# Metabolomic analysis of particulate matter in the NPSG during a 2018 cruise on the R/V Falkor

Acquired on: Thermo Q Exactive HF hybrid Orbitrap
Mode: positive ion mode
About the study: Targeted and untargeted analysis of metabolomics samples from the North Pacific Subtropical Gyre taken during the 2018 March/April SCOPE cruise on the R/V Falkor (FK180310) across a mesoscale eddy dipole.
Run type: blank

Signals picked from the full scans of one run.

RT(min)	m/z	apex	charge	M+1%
0.04	69.071	2.5e5	-	-
0.06	67.055	6.0e4	-	-
0.06	69.034	4.4e4	-	-
0.09	90.055	4.5e4	-	-
0.09	103.051	4.4e4	-	-
0.09	108.056	4.0e4	-	-
0.11	80.050	2.3e5	-	-
0.11	100.040	1.6e5	-	-
0.11	66.035	7.5e4	-	-
0.11	102.055	6.0e4	-	-
0.13	98.097	2.9e5	-	-
0.13	70.066	2.2e5	-	-
0.13	73.077	1.8e5	-	-
0.13	100.051	1.8e5	-	-
0.13	109.076	1.4e5	-	-
0.13	137.107	1.3e5	-	-
0.13	155.118	1.0e5	-	-
0.13	117.066	5.0e4	-	-
0.14	304.175	2.0e5	-	-
0.14	232.154	1.6e5	-	-
0.14	264.180	1.3e5	-	-
0.14	250.165	7.5e4	-	-
0.14	337.205	7.5e4	-	-
0.14	128.082	7.0e4	-	-
0.14	462.270	4.9e4	-	-
0.14	83.038	4.3e4	-	-
0.16	120.972	1.6e5	-	-
0.16	83.015	1.2e5	-	-
0.16	102.022	9.6e4	-	-
0.16	118.035	5.9e4	-	-
0.16	124.004	5.5e4	-	-
0.16	67.042	5.0e4	-	-
0.17	94.547	6.3e4	-	-
0.17	137.071	3.9e4	-	-
0.17	102.067	3.8e4	-	-
0.19	226.936	8.6e4	-	-
0.21	94.066	1.7e5	-	-
0.21	136.076	1.0e5	-	-
0.22	186.944	1.9e5	-	-
0.22	114.559	4.2e4	-	-
0.29	108.081	1.1e5	-	-
0.29	126.078	3.9e4	-	-
0.30	110.105	4.2e4	-	-
0.33	259.154	4.8e4	-	-
0.33	272.186	4.4e4	-	-
0.33	225.123	3.8e4	-	-
0.37	184.097	4.3e4	-	-
0.37	300.181	3.8e4	-	-
0.38	357.098	2.6e5	-	-
0.38	390.212	6.6e4	-	-
0.38	299.185	4.1e4	-	-
0.38	188.092	3.9e4	-	-
0.40	226.107	5.3e4	-	-
0.40	240.123	3.9e4	-	-
0.41	140.107	3.6e4	-	-
0.45	97.102	3.4e4	-	-
0.46	454.265	4.0e4	-	-
0.46	199.181	3.9e4	-	-
0.48	137.107	3.9e4	-	-
0.49	402.248	4.6e4	-	-
0.49	114.055	4.1e4	-	-
0.51	106.065	4.9e4	-	-
0.51	244.118	4.5e4	-	-
0.51	265.143	4.3e4	-	-
0.53	138.066	4.4e4	-	-
0.53	281.174	4.2e4	-	-
0.53	189.113	4.0e4	-	-
0.54	284.295	9.6e4	-	-
0.54	192.138	4.0e4	-	-
0.60	272.149	5.9e4	-	-
0.60	142.086	5.3e4	-	-
0.60	142.123	4.7e4	-	-
0.60	199.181	4.6e4	-	-
0.60	220.154	4.6e4	-	-
0.60	110.068	4.1e4	-	-
0.60	366.373	3.6e4	-	-
0.62	294.952	1.1e5	-	-
0.62	153.077	6.3e4	-	-
0.62	129.066	5.1e4	-	-
0.62	126.078	4.6e4	-	-
0.62	286.165	4.4e4	-	-
0.62	193.134	4.1e4	-	-
0.63	227.212	4.6e4	-	-
0.65	214.107	4.0e4	-	-
0.66	188.092	4.8e4	-	-
0.66	399.394	3.5e4	-	-
0.66	301.127	3.3e4	-	-
0.68	101.079	4.5e4	-	-
0.68	243.159	4.3e4	-	-
0.68	105.045	4.0e4	-	-
0.70	97.040	4.4e4	-	-
0.71	235.132	4.7e4	-	-
0.74	392.287	4.8e4	-	-
0.74	167.118	4.0e4	-	-
0.74	172.181	3.3e4	-	-
0.76	90.055	4.5e4	-	-
0.77	142.123	4.3e4	-	-
0.79	114.055	4.7e4	-	-
0.79	281.138	4.7e4	-	-
0.80	329.196	4.7e4	-	-
0.80	272.185	4.6e4	-	-
0.80	226.144	4.4e4	-	-
0.80	125.091	3.8e4	-	-
0.83	234.077	9.9e4	-	-
0.83	223.169	4.0e4	-	-
0.83	100.040	3.9e4	-	-
0.83	452.249	3.8e4	-	-
0.85	193.134	4.8e4	-	-
0.85	97.102	4.4e4	-	-
0.87	85.029	4.8e4	-	-
0.87	226.107	4.7e4	-	-
0.88	101.079	5.1e4	-	-
0.88	236.149	4.8e4	-	-
0.88	199.181	4.8e4	-	-
0.88	297.132	4.1e4	-	-
0.88	274.129	4.0e4	-	-
0.90	160.097	5.1e4	-	-
0.90	192.102	4.9e4	-	-
0.90	75.100	4.1e4	-	-
0.91	244.118	4.5e4	-	-
0.91	243.159	4.5e4	-	-
0.91	184.097	3.4e4	-	-
0.93	103.087	7.8e4	-	-
0.93	192.138	4.0e4	-	-
0.94	357.191	6.1e4	-	-
0.94	343.174	5.3e4	-	-
0.94	283.115	4.8e4	-	-
0.96	313.996	5.0e4	-	-
0.96	188.092	4.1e4	-	-
0.96	205.122	3.9e4	-	-
0.97	317.159	6.4e4	-	-
0.97	228.159	4.7e4	-	-
0.97	167.118	4.5e4	-	-
0.97	259.154	4.4e4	-	-
0.97	381.231	4.4e4	-	-
0.97	318.227	4.3e4	-	-
0.97	145.086	4.2e4	-	-
0.97	234.185	3.8e4	-	-
0.99	289.164	5.2e4	-	-
0.99	225.123	4.7e4	-	-
0.99	344.206	4.4e4	-	-
0.99	226.144	4.3e4	-	-
1.00	100.040	5.5e4	-	-
1.00	362.181	4.6e4	-	-
1.04	125.091	4.3e4	-	-
1.04	323.186	3.4e4	-	-
1.07	126.078	4.5e4	-	-
1.08	341.158	4.2e4	-	-
1.10	256.263	9.3e4	-	-
1.10	376.196	5.6e4	-	-
1.10	140.079	4.4e4	-	-
1.10	205.122	4.3e4	-	-
1.11	329.158	6.6e4	-	-
1.11	278.211	6.0e4	-	-
1.11	218.102	5.8e4	-	-
1.11	96.045	5.7e4	-	-
1.11	114.066	5.3e4	-	-
1.11	454.265	5.2e4	-	-
1.11	138.103	4.8e4	-	-
1.11	228.232	4.6e4	-	-
1.11	281.174	4.5e4	-	-
1.13	101.079	5.8e4	-	-
1.13	184.097	5.3e4	-	-
1.13	110.068	5.2e4	-	-
1.14	172.181	3.9e4	-	-
1.14	284.149	3.8e4	-	-
1.17	198.113	4.0e4	-	-
1.19	136.087	7.6e4	-	-
1.19	135.067	6.0e4	-	-
1.19	138.066	5.1e4	-	-
1.19	265.143	5.1e4	-	-
1.22	122.105	5.7e4	-	-
1.22	273.170	4.7e4	-	-
1.25	334.022	4.3e4	-	-
1.25	366.249	3.9e4	-	-
1.27	116.079	4.2e4	-	-
1.27	466.265	4.0e4	-	-
1.27	97.102	3.5e4	-	-
1.28	434.275	4.3e4	-	-
1.28	193.086	4.2e4	-	-
1.30	310.310	1.4e5	-	-
1.30	299.149	8.4e4	-	-
1.30	340.348	7.6e4	-	-
1.30	399.394	4.7e4	-	-
1.30	197.081	4.1e4	-	-
1.30	231.159	3.9e4	-	-
1.31	266.160	7.6e4	-	-
1.31	73.077	5.0e4	-	-
1.31	236.149	5.0e4	-	-
1.31	102.067	4.1e4	-	-
1.31	268.154	3.9e4	-	-
1.33	101.108	4.6e4	-	-
1.34	335.189	5.1e4	-	-
1.34	165.102	5.0e4	-	-
1.34	381.231	4.7e4	-	-
1.34	300.191	4.4e4	-	-
1.34	313.143	3.5e4	-	-
1.36	183.028	4.0e4	-	-
1.36	362.181	4.0e4	-	-
1.38	196.097	5.9e4	-	-
